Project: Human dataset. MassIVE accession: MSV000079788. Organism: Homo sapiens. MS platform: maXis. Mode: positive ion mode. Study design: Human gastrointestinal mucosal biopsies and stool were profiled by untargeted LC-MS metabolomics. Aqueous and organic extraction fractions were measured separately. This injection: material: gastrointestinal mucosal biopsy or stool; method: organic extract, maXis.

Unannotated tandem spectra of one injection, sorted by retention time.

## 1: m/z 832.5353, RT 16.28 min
mz[649.478] = 100
mz[832.534] = 59
mz[773.465] = 54
mz[146.972] = 48
mz[650.480] = 35
mz[774.465] = 27
mz[184.061] = 22
mz[627.496] = 16
mz[651.488] = 13
mz[628.506] = 8

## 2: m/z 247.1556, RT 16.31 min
mz[124.080] = 100
mz[148.079] = 32
mz[165.107] = 25
mz[125.082] = 12
mz[107.054] = 12
mz[194.860] = 6
mz[166.104] = 5
mz[149.083] = 5
mz[105.066] = 4
mz[147.069] = 4

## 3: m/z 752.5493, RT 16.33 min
mz[361.267] = 100
mz[146.979] = 30
mz[392.289] = 26
mz[362.271] = 22
mz[131.082] = 18
mz[573.484] = 17
mz[307.298] = 15
mz[613.544] = 14
mz[363.275] = 14
mz[133.098] = 12

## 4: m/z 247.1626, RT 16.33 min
mz[124.084] = 100
mz[148.084] = 45
mz[165.109] = 17
mz[149.087] = 7
mz[107.058] = 6
mz[125.088] = 6
mz[189.107] = 6
mz[190.092] = 5
mz[168.861] = 5
mz[108.067] = 5

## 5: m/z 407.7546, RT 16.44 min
mz[335.165] = 100
mz[337.182] = 89
mz[355.193] = 72
mz[163.014] = 68
mz[124.999] = 67
mz[184.072] = 59
mz[353.174] = 58
mz[181.024] = 42
mz[193.060] = 38
mz[185.011] = 29

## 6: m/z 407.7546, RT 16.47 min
mz[163.014] = 100
mz[337.181] = 78
mz[335.168] = 70
mz[355.192] = 69
mz[184.073] = 53
mz[353.170] = 43
mz[125.000] = 33
mz[151.019] = 33
mz[333.154] = 32
mz[255.063] = 29

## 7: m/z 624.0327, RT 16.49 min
mz[622.029] = 100
mz[540.006] = 14
mz[477.990] = 8
mz[558.014] = 5
mz[393.969] = 4
mz[455.987] = 3
mz[475.990] = 3
mz[413.975] = 3
mz[415.972] = 3
mz[541.006] = 3

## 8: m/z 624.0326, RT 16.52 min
mz[622.030] = 100
mz[540.006] = 16
mz[477.989] = 6
mz[558.017] = 5
mz[455.985] = 5
mz[624.034] = 4
mz[393.971] = 4
mz[475.990] = 3
mz[541.011] = 3
mz[331.955] = 3

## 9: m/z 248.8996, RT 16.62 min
mz[115.958] = 100
mz[133.974] = 20
mz[167.913] = 13
mz[239.948] = 12
mz[188.929] = 12
mz[124.088] = 11
mz[146.910] = 11
mz[245.950] = 10
mz[174.897] = 9
mz[113.963] = 9

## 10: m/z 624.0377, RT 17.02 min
mz[622.034] = 100
mz[540.009] = 14
mz[477.992] = 6
mz[393.971] = 4
mz[475.996] = 4
mz[558.019] = 4
mz[413.979] = 3
mz[624.039] = 3
mz[455.989] = 3
mz[415.975] = 3
